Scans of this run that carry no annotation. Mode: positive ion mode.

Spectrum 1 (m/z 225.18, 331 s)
n|mz|abundance
1|94.98|62
2|96.95|53
3|109.01|55
4|123.01|62
5|124.97|60
6|150.92|63
7|162.87|65
8|164.95|127
9|169.06|74
10|178.99|87
11|180.94|110
12|182.05|68
13|183.02|157
14|189.00|121
15|196.05|55
16|196.98|154
17|206.04|254
18|206.97|999
19|207.97|868
20|208.92|943
21|209.88|234
22|210.88|360

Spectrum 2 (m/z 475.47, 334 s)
n|mz|abundance
1|199.92|514
2|200.92|400
3|201.92|999
4|203.03|108
5|215.07|120
6|267.15|159
7|268.05|265
8|269.06|631
9|270.04|345
10|283.10|168
11|311.34|103
12|335.10|99
13|336.15|240
14|337.13|443
15|338.11|228
16|339.20|141
17|407.24|91
18|428.89|111
19|438.94|84
20|456.29|173
21|457.22|309
22|458.23|162

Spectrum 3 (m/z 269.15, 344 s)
n|mz|abundance
1|211.02|45
2|250.15|145
3|251.07|222
4|251.96|285
5|252.87|999
6|253.87|253
7|254.85|193
8|255.84|55

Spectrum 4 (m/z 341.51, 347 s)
n|mz|abundance
1|296.25|49
2|323.10|157
3|324.11|70
4|324.93|999
5|325.95|285

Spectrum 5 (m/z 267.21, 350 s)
n|mz|abundance
1|119.90|57
2|207.08|44
3|224.00|50
4|248.13|58
5|249.05|226
6|250.07|67
7|250.88|999
8|251.88|295
9|252.85|269
10|253.84|93

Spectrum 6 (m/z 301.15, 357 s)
n|mz|abundance
1|170.93|167
2|185.03|99
3|188.96|156
4|207.10|115
5|228.91|96
6|240.28|168
7|241.10|93
8|242.03|115
9|244.09|138
10|245.04|255
11|254.94|212
12|256.07|182
13|256.98|255
14|258.08|130
15|259.01|113
16|265.09|147
17|270.92|92
18|272.09|170
19|273.06|413
20|282.10|748
21|283.07|999
22|284.06|391

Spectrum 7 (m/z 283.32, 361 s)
n|mz|abundance
1|94.97|87
2|96.94|61
3|109.02|66
4|110.93|57
5|133.01|105
6|133.93|149
7|135.04|86
8|176.93|175
9|195.00|60
10|211.01|175
11|225.01|62
12|237.03|85
13|238.13|62
14|239.05|86
15|247.09|186
16|255.09|60
17|264.11|273
18|265.10|999
19|266.04|839
20|266.95|825
21|267.94|289
22|268.98|97

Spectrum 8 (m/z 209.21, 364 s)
n|mz|abundance
1|80.86|66
2|94.97|93
3|109.00|70
4|120.90|101
5|125.02|66
6|127.98|85
7|134.89|999
8|135.94|98
9|148.92|246
10|151.02|96
11|152.95|110
12|162.97|187
13|164.96|97
14|165.97|84
15|167.03|82
16|173.00|146
17|180.01|117
18|180.96|259
19|190.01|212
20|190.96|995
21|192.03|177
22|192.95|160

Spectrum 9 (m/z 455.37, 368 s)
n|mz|abundance
1|185.03|128
2|199.04|100
3|213.09|243
4|215.10|84
5|227.10|96
6|315.16|383
7|329.19|274
8|386.94|167
9|395.14|119
10|397.12|85
11|408.02|128
12|409.01|273
13|410.12|148
14|411.14|131
15|412.15|104
16|418.02|108
17|418.87|150
18|427.05|313
19|428.16|82
20|436.13|667
21|437.08|999
22|438.19|337

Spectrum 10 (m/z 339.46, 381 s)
n|mz|abundance
1|184.05|42
2|198.09|43
3|212.09|53
4|226.14|56
5|240.12|49
6|254.13|56
7|268.16|51
8|303.21|469
9|304.25|98
10|320.23|43
11|321.20|999
12|322.23|237
13|323.03|74

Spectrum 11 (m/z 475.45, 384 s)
n|mz|abundance
1|198.99|86
2|199.91|535
3|200.90|442
4|201.92|999
5|203.02|100
6|215.04|150
7|267.09|172
8|268.07|301
9|269.04|641
10|270.00|342
11|283.18|149
12|311.25|129
13|335.17|111
14|336.13|204
15|337.13|493
16|338.20|194
17|339.22|164
18|428.94|118
19|438.94|110
20|456.25|158
21|457.21|355
22|458.25|139

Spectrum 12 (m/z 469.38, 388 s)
n|mz|abundance
1|156.98|54
2|213.08|200
3|226.20|45
4|227.14|51
5|315.20|58
6|329.17|472
7|330.13|44
8|400.82|78
9|409.13|58
10|411.13|49
11|422.85|146
12|424.01|73
13|425.13|55
14|432.09|44
15|433.08|148
16|450.23|308
17|451.18|999
18|452.19|299

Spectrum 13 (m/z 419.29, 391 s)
n|mz|abundance
1|148.98|240
2|274.65|555
3|293.07|185
4|299.25|68
5|306.18|91
6|329.02|91
7|330.00|165
8|347.07|129
9|347.99|75
10|350.87|95
11|359.14|100
12|360.84|171
13|372.25|67
14|373.04|110
15|374.10|198
16|375.10|141
17|376.05|132
18|382.24|144
19|383.17|216
20|400.20|683
21|401.23|999
22|402.30|485

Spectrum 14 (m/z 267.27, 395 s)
n|mz|abundance
1|119.95|50
2|206.99|48
3|224.00|56
4|248.10|57
5|249.03|297
6|250.09|82
7|250.92|999
8|251.90|269
9|252.88|267
10|253.86|89

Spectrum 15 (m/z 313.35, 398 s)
n|mz|abundance
1|94.95|195
2|109.03|213
3|123.04|168
4|134.90|367
5|135.92|243
6|137.07|123
7|161.04|460
8|161.96|570
9|176.99|208
10|178.04|171
11|201.06|116
12|239.04|363
13|255.11|175
14|256.07|256
15|257.13|574
16|267.00|230
17|268.25|487
18|268.96|364
19|270.05|150
20|294.19|606
21|295.05|999
22|296.19|739

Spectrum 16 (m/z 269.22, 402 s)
n|mz|abundance
1|158.06|52
2|210.97|48
3|250.10|132
4|251.04|269
5|251.98|268
6|252.91|999
7|253.89|267
8|254.84|186
9|255.82|52

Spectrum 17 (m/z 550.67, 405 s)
n|mz|abundance
1|296.37|41
2|298.30|999
3|299.37|216
4|313.17|85
5|419.31|55
6|475.30|48
7|476.14|60
8|489.35|45
9|491.29|48
10|503.08|40
11|504.08|72
12|504.94|85
13|505.46|49
14|514.04|49
15|515.12|54
16|521.15|125
17|522.31|48
18|531.22|179
19|532.27|246
20|533.21|239

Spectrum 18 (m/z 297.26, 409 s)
n|mz|abundance
1|158.04|267
2|186.10|347
3|207.04|116
4|208.03|140
5|209.03|118
6|224.93|218
7|225.89|210
8|226.95|132
9|239.07|109
10|251.02|189
11|252.08|141
12|252.94|461
13|254.07|127
14|255.08|112
15|261.15|155
16|267.10|98
17|268.06|150
18|268.98|169
19|278.16|617
20|279.05|999
21|280.12|665
22|281.11|213

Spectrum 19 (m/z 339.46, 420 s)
n|mz|abundance
1|212.20|51
2|226.15|51
3|240.15|59
4|254.12|57
5|268.26|51
6|303.23|505
7|304.23|94
8|321.19|999
9|322.22|219
10|323.04|73

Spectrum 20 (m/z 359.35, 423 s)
n|mz|abundance
1|213.01|63
2|228.07|109
3|268.00|215
4|268.94|378
5|269.96|619
6|270.95|215
7|271.99|54
8|285.85|155
9|286.88|334
10|287.87|514
11|288.86|185
12|314.29|75
13|340.33|999
14|341.25|472
15|342.18|143

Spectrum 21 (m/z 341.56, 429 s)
n|mz|abundance
1|294.87|46
2|296.30|46
3|305.00|41
4|323.07|176
5|324.29|103
6|324.95|999
7|325.93|317

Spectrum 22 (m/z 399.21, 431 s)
n|mz|abundance
1|227.13|125
2|254.87|130
3|273.11|56
4|285.20|47
5|287.17|40
6|288.16|40
7|296.26|111
8|299.04|187
9|309.23|200
10|310.31|55
11|311.38|129
12|330.27|61
13|339.20|55
14|353.18|106
15|354.14|50
16|355.15|67
17|358.20|41
18|363.08|49
19|380.23|271
20|381.21|422
21|382.23|999

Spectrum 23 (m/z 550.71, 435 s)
n|mz|abundance
1|296.32|51
2|298.30|999
3|299.30|197
4|313.20|84
5|476.13|64
6|504.00|55
7|505.00|132
8|506.17|46
9|521.16|107
10|522.33|52
11|531.32|187
12|532.27|175
13|533.16|254

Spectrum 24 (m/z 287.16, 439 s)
n|mz|abundance
1|241.15|51
2|242.98|59
3|268.23|362
4|269.14|257
5|269.96|769
6|270.91|999

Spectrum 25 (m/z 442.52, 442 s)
n|mz|abundance
1|170.89|68
2|184.95|173
3|212.98|88
4|313.25|58
5|315.07|999
6|316.17|178
7|385.08|55
8|396.97|82
9|399.24|129
10|407.13|45
11|423.10|273
12|424.13|208
13|425.18|150

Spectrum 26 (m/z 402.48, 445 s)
n|mz|abundance
1|283.20|999
2|284.19|205
3|312.28|56
4|365.30|51
5|366.33|53
6|383.23|259
7|384.25|278
8|385.21|118

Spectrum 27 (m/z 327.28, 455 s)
n|mz|abundance
1|132.90|161
2|152.94|93
3|176.97|93
4|186.09|302
5|199.07|103
6|214.97|365
7|228.13|119
8|229.10|223
9|232.97|563
10|250.90|278
11|271.16|176
12|281.06|162
13|282.21|125
14|283.11|199
15|284.14|95
16|285.11|92
17|291.10|138
18|298.07|99
19|299.02|132
20|308.17|373
21|309.08|999
22|310.15|281

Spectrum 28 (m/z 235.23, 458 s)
n|mz|abundance
1|98.79|54
2|109.99|63
3|135.01|49
4|161.06|51
5|161.99|89
6|163.10|57
7|165.89|148
8|173.06|64
9|175.07|93
10|177.01|64
11|178.98|999
12|179.95|111
13|189.08|70
14|189.96|58
15|190.86|236
16|192.00|71
17|193.07|55
18|205.96|86
19|207.05|208
20|216.06|98
21|217.02|990
22|217.99|154

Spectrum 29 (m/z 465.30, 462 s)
n|mz|abundance
1|283.19|65
2|301.14|677
3|335.17|64
4|346.14|129
5|349.09|305
6|385.31|89
7|393.22|72
8|394.06|314
9|397.05|92
10|405.23|73
11|407.25|83
12|418.12|84
13|419.07|179
14|420.18|190
15|421.33|199
16|424.16|100
17|429.06|145
18|436.99|129
19|441.70|77
20|446.24|430
21|447.18|961
22|448.15|999

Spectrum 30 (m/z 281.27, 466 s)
n|mz|abundance
1|103.92|49
2|220.93|61
3|263.08|110
4|264.95|999
5|265.94|397

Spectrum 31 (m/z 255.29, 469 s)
n|mz|abundance
1|80.89|49
2|94.90|63
3|108.99|50
4|128.99|49
5|134.99|79
6|185.05|54
7|194.02|377
8|194.99|407
9|196.08|63
10|196.99|74
11|198.96|104
12|209.05|60
13|210.09|47
14|210.98|97
15|212.04|60
16|213.07|60
17|219.13|122
18|227.07|118
19|236.11|222
20|237.03|999
21|238.08|242
22|240.17|41

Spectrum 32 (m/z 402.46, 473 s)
n|mz|abundance
1|283.21|999
2|284.19|186
3|312.31|52
4|365.20|49
5|366.38|52
6|383.23|256
7|384.28|239
8|385.22|111

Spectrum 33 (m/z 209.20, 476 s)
n|mz|abundance
1|80.86|59
2|94.97|72
3|109.02|67
4|110.97|61
5|120.98|98
6|127.96|90
7|134.92|918
8|135.99|79
9|148.93|190
10|151.01|71
11|153.03|108
12|162.97|165
13|164.99|97
14|166.00|83
15|166.98|82
16|172.99|126
17|180.00|98
18|180.95|242
19|190.00|183
20|190.97|999
21|191.95|184
22|192.93|171

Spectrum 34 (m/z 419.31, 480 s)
n|mz|abundance
1|148.96|359
2|274.72|838
3|293.05|284
4|299.21|75
5|306.14|78
6|329.00|122
7|329.94|125
8|330.99|111
9|345.26|107
10|350.98|126
11|359.12|85
12|361.01|124
13|372.97|186
14|374.10|196
15|375.16|135
16|376.12|143
17|382.28|97
18|383.13|164
19|390.14|86
20|400.24|655
21|401.25|999
22|402.21|454

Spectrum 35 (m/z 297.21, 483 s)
n|mz|abundance
1|158.16|222
2|186.11|303
3|207.05|120
4|207.97|163
5|209.01|89
6|224.96|248
7|225.93|265
8|227.04|117
9|237.08|83
10|239.09|109
11|250.92|149
12|251.99|145
13|252.91|398
14|254.13|125
15|261.10|150
16|266.16|96
17|268.08|185
18|269.06|138
19|278.14|744
20|279.06|930
21|280.18|999
22|281.15|165

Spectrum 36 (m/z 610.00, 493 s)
n|mz|abundance
1|267.02|55
2|281.11|48
3|283.21|187
4|284.85|56
5|311.29|50
6|353.21|52
7|354.96|999
8|371.01|66
9|421.23|40
10|463.33|112
11|562.99|46
12|590.55|45
13|591.40|205
14|592.36|217
15|593.34|78

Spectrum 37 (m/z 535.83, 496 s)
n|mz|abundance
1|280.98|245
2|298.62|210
3|475.37|43
4|488.62|58
5|489.42|61
6|491.34|52
7|492.29|50
8|498.64|45
9|499.40|62
10|502.87|311
11|506.24|63
12|516.34|121
13|517.27|275
14|518.66|999
15|519.28|182

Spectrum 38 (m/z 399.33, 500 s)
n|mz|abundance
1|128.92|49
2|185.08|44
3|227.09|185
4|254.93|173
5|273.09|65
6|283.30|46
7|285.20|46
8|287.14|57
9|296.35|130
10|299.06|214
11|309.29|198
12|310.26|62
13|311.34|378
14|339.18|65
15|341.14|48
16|353.12|134
17|354.25|55
18|355.19|68
19|363.09|66
20|380.26|283
21|381.17|463
22|382.23|999

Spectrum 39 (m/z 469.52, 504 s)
n|mz|abundance
1|157.04|53
2|170.92|46
3|213.04|288
4|226.28|42
5|227.16|58
6|329.07|531
7|330.19|87
8|341.21|41
9|400.93|90
10|409.17|43
11|410.76|45
12|422.78|145
13|423.57|58
14|424.34|76
15|425.23|76
16|426.18|45
17|432.97|154
18|434.03|61
19|450.28|210
20|451.18|999
21|452.20|389

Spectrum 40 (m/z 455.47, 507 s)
n|mz|abundance
1|185.00|131
2|199.05|124
3|213.02|266
4|215.09|200
5|227.12|140
6|315.16|419
7|329.17|344
8|330.23|90
9|386.89|173
10|396.14|112
11|397.18|132
12|409.13|252
13|410.20|132
14|411.18|162
15|412.19|174
16|418.07|94
17|418.85|141
18|419.39|96
19|427.04|259
20|436.28|863
21|437.17|999
22|438.27|419

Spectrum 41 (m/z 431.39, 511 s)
n|mz|abundance
1|311.26|999
2|312.28|197
3|340.97|50
4|341.97|127
5|342.95|70
6|358.65|46
7|359.66|106
8|360.70|56
9|413.15|41

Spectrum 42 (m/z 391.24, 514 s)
n|mz|abundance
1|148.97|184
2|195.07|136
3|242.11|73
4|243.07|146
5|258.11|173
6|259.13|267
7|279.06|72
8|322.93|160
9|331.05|72
10|333.03|119
11|344.91|265
12|346.07|86
13|347.09|195
14|349.13|167
15|354.04|104
16|355.06|171
17|360.25|225
18|361.26|74
19|362.85|96
20|372.21|838
21|373.13|999
22|374.19|207

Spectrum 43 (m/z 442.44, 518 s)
n|mz|abundance
1|170.95|51
2|184.95|205
3|213.09|110
4|313.21|61
5|315.06|999
6|316.07|182
7|382.98|66
8|395.15|47
9|396.93|79
10|399.02|111
11|405.12|89
12|406.10|45
13|407.18|41
14|423.07|318
15|423.60|71
16|424.27|208
17|425.13|153

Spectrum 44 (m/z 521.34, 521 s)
n|mz|abundance
1|270.32|107
2|281.11|106
3|282.14|96
4|283.07|111
5|298.34|226
6|299.90|54
7|300.76|40
8|452.92|61
9|461.26|48
10|474.75|56
11|475.28|52
12|476.08|79
13|477.25|57
14|485.15|97
15|502.33|320
16|503.22|999
17|504.18|472
18|505.09|116

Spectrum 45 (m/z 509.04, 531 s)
n|mz|abundance
1|346.13|129
2|362.18|41
3|409.99|386
4|462.87|46
5|464.13|131
6|473.05|53
7|480.21|104
8|481.12|999
9|490.10|157
10|490.61|83
11|491.28|334
12|492.34|72

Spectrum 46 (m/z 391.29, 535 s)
n|mz|abundance
1|148.90|728
2|166.95|136
3|195.04|270
4|258.22|93
5|259.17|181
6|260.47|277
7|261.11|87
8|278.97|389
9|322.19|94
10|322.96|185
11|331.14|98
12|332.95|88
13|344.98|226
14|347.12|156
15|355.03|208
16|360.30|143
17|361.22|82
18|362.18|89
19|362.89|120
20|372.21|567
21|373.16|999
22|374.22|201

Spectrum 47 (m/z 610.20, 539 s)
n|mz|abundance
1|266.91|69
2|281.06|43
3|283.22|206
4|284.95|61
5|311.33|64
6|325.32|41
7|353.26|62
8|354.97|999
9|356.06|96
10|371.02|63
11|421.28|42
12|437.26|47
13|463.28|153
14|563.03|47
15|573.07|42
16|591.14|160
17|592.15|355
18|593.16|175

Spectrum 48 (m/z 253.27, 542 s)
n|mz|abundance
1|134.97|67
2|156.96|42
3|174.87|96
4|176.94|90
5|193.09|93
6|194.01|338
7|194.99|279
8|196.05|140
9|197.09|84
10|207.08|81
11|208.91|164
12|210.07|127
13|211.08|75
14|217.04|164
15|224.00|42
16|224.90|236
17|225.99|75
18|234.04|286
19|235.03|999
20|236.01|236
21|237.02|311
22|242.85|153

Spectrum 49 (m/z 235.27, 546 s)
n|mz|abundance
1|98.83|65
2|109.99|58
3|120.96|48
4|135.06|52
5|147.02|46
6|162.05|79
7|165.94|150
8|173.04|60
9|175.07|108
10|177.07|58
11|179.00|999
12|180.04|116
13|189.07|85
14|189.95|56
15|190.93|214
16|192.02|53
17|193.08|46
18|206.06|71
19|206.99|186
20|216.08|98
21|217.03|901
22|218.08|162

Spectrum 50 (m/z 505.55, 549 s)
n|mz|abundance
1|221.09|110
2|281.02|490
3|282.02|404
4|283.02|450
5|298.69|361
6|299.82|383
7|300.75|290
8|311.35|97
9|340.21|106
10|415.00|84
11|415.94|192
12|417.04|277
13|437.07|124
14|447.17|87
15|458.71|144
16|460.05|109
17|462.32|112
18|469.30|174
19|486.29|446
20|487.23|999
21|488.29|488
22|489.16|134

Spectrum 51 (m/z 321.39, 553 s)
n|mz|abundance
1|140.01|61
2|149.01|42
3|151.00|78
4|209.08|41
5|247.10|41
6|252.89|65
7|261.12|111
8|262.12|41
9|274.98|78
10|276.10|41
11|277.03|102
12|278.09|180
13|279.13|45
14|285.03|87
15|293.08|64
16|302.16|150
17|303.15|999
18|304.15|215

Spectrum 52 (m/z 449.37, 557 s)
n|mz|abundance
1|202.04|61
2|289.83|47
3|301.17|55
4|337.25|95
5|338.21|83
6|339.22|168
7|349.14|104
8|369.33|95
9|380.92|63
10|391.28|61
11|402.14|46
12|402.82|80
13|403.38|49
14|404.13|91
15|405.19|69
16|406.26|69
17|413.09|105
18|420.26|68
19|430.27|333
20|431.24|598
21|432.04|999
22|433.04|147

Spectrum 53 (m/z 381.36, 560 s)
n|mz|abundance
1|202.00|81
2|229.07|117
3|243.03|60
4|244.01|76
5|245.06|53
6|251.11|53
7|269.09|66
8|270.16|50
9|312.98|87
10|321.20|100
11|323.04|108
12|334.12|50
13|335.05|129
14|336.19|93
15|337.17|131
16|338.23|86
17|339.19|186
18|345.04|92
19|352.13|48
20|362.20|640
21|363.12|999
22|364.17|348

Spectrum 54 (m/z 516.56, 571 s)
n|mz|abundance
1|395.34|53
2|396.22|118
3|444.15|116
4|445.23|64
5|457.23|53
6|469.86|52
7|470.96|141
8|471.92|56
9|479.27|89
10|480.32|51
11|481.26|61
12|487.24|999
13|488.23|349
14|489.30|62
15|497.27|257
16|498.29|226
17|499.21|244

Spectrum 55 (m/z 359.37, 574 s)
n|mz|abundance
1|213.02|70
2|228.08|80
3|268.04|206
4|268.97|367
5|269.93|570
6|270.93|210
7|271.94|59
8|285.90|142
9|286.87|300
10|287.87|492
11|288.90|176
12|314.31|85
13|340.33|999
14|341.26|489
15|342.16|138

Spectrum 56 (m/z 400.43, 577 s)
n|mz|abundance
1|227.15|150
2|255.04|130
3|273.04|62
4|283.32|45
5|285.24|54
6|287.18|47
7|296.28|76
8|299.03|198
9|310.21|45
10|311.25|421
11|312.25|88
12|353.26|62
13|354.24|51
14|355.10|87
15|356.15|41
16|365.30|94
17|381.23|291
18|382.24|999
19|383.22|425
20|385.02|56

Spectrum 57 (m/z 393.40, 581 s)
n|mz|abundance
1|134.05|327
2|148.97|179
3|149.88|100
4|261.49|111
5|278.94|101
6|280.01|151
7|281.16|190
8|290.23|175
9|322.22|142
10|323.22|233
11|325.00|79
12|333.12|91
13|335.27|197
14|346.98|188
15|348.14|94
16|349.10|183
17|351.00|79
18|357.08|128
19|374.21|470
20|375.15|999
21|376.23|186
22|384.13|79

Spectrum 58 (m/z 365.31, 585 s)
n|mz|abundance
1|184.98|600
2|202.95|858
3|247.07|115
4|247.92|81
5|262.22|311
6|284.19|101
7|292.99|91
8|296.89|153
9|305.04|375
10|306.19|92
11|307.29|316
12|318.16|103
13|319.10|171
14|320.17|220
15|321.16|257
16|322.19|120
17|323.22|173
18|329.06|150
19|336.97|111
20|346.23|564
21|347.14|999
22|348.21|302

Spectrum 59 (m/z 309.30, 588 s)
n|mz|abundance
1|110.94|53
2|133.02|79
3|134.99|74
4|221.07|96
5|236.97|57
6|247.05|53
7|249.10|78
8|251.03|74
9|263.00|150
10|264.04|89
11|265.00|246
12|266.04|80
13|267.10|106
14|268.04|81
15|273.14|108
16|281.00|120
17|284.94|49
18|285.97|61
19|290.15|248
20|291.06|999
21|292.11|251
22|293.19|108

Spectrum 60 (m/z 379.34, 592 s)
n|mz|abundance
1|199.96|160
2|213.05|54
3|227.08|223
4|241.03|65
5|242.04|150
6|243.01|74
7|250.10|47
8|269.13|76
9|307.08|47
10|310.99|59
11|319.18|52
12|332.20|50
13|333.03|118
14|334.06|109
15|335.09|63
16|336.21|147
17|337.19|64
18|342.99|76
19|350.17|63
20|360.15|296
21|361.16|999
22|362.12|532

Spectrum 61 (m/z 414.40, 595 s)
n|mz|abundance
1|170.85|70
2|184.94|55
3|188.91|66
4|301.06|999
5|302.08|166
6|326.92|197
7|344.69|153
8|395.14|119
9|396.24|105
10|397.27|63

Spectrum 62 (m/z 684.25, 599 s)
n|mz|abundance
1|283.30|83
2|297.36|183
3|311.28|323
4|340.96|229
5|345.19|135
6|355.08|176
7|358.56|169
8|383.32|124
9|411.35|207
10|425.33|139
11|428.90|999
12|429.99|280
13|439.39|129
14|537.47|198
15|638.12|84
16|639.15|91
17|647.06|92
18|648.28|91
19|664.52|159
20|665.35|270
21|666.43|326
22|667.43|222

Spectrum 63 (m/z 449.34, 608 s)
n|mz|abundance
1|202.00|68
2|239.12|54
3|301.14|60
4|337.24|75
5|338.16|80
6|339.21|167
7|349.05|94
8|380.93|58
9|391.34|47
10|402.16|51
11|403.07|82
12|404.14|77
13|405.22|74
14|406.24|60
15|412.19|53
16|413.20|83
17|430.22|290
18|431.20|450
19|432.02|999
20|433.01|124

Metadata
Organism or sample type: Penicillium allii
Mass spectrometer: LTQ FT
Study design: A survey of about 40 microbial strains from around the world, each sampled directly from the culture by real-time flow-probe mass spectrometry. The runs differ mainly by species and strain, with no treatment design.
Material: microbial culture
Method: flow-probe liquid microjunction sampling, LTQ FT, MS1
Dataset: 40 Microbial Strains Worldwide Real-Time Metabolomics Using Flow-Probe Raw Thermo Files
